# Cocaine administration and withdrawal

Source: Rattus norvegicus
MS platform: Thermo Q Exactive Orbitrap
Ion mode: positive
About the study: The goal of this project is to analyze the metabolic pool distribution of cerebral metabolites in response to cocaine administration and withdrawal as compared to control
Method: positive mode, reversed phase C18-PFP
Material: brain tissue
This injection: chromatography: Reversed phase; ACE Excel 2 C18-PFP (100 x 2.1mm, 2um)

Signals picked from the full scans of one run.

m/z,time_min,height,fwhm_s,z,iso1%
154.7,0.51,9.7e4,4,-,-
308.2,0.53,5.1e4,4,-,-
190.1,0.54,5.2e4,3,-,-
304.0,0.54,4.7e4,4,-,-
231.0,0.54,3.1e4,4,-,-
459.6,0.54,3.0e4,3,-,-
263.8,0.54,2.6e4,3,-,-
248.8,0.55,9.5e4,4,-,-
414.7,0.55,5.2e4,3,-,-
204.1,0.55,4.6e4,4,-,-
332.6,0.55,3.6e4,4,-,-
485.9,0.55,3.3e4,3,-,-
252.2,0.55,3.2e4,4,-,-
601.8,0.55,3.2e4,3,-,-
418.7,0.55,3.1e4,3,-,-
567.3,0.55,3.0e4,2,-,-
446.9,0.55,2.9e4,4,-,-
670.8,0.55,2.9e4,3,-,-
510.3,0.55,2.8e4,2,-,-
648.9,0.55,2.7e4,3,-,-
642.9,0.55,2.6e4,2,-,-
635.7,0.55,2.6e4,3,-,-
439.2,0.55,2.4e4,4,-,-
180.0,0.55,1.1e5,4,-,-
194.9,0.55,1.0e5,4,-,-
248.0,0.55,8.6e4,3,-,-
191.9,0.55,8.6e4,4,-,-
173.0,0.55,7.6e4,4,-,-
445.0,0.55,5.0e4,3,-,-
446.0,0.55,4.3e4,3,-,-
521.0,0.55,4.3e4,2,1,32
473.3,0.55,4.0e4,1,-,-
318.1,0.55,3.9e4,4,-,-
514.1,0.55,3.9e4,3,-,-
86.3,0.55,3.9e4,4,-,-
653.7,0.55,3.5e4,4,-,-
470.7,0.55,3.4e4,2,-,-
618.0,0.55,3.4e4,3,1,36
417.4,0.55,3.3e4,3,-,-
208.8,0.55,3.3e4,3,-,-
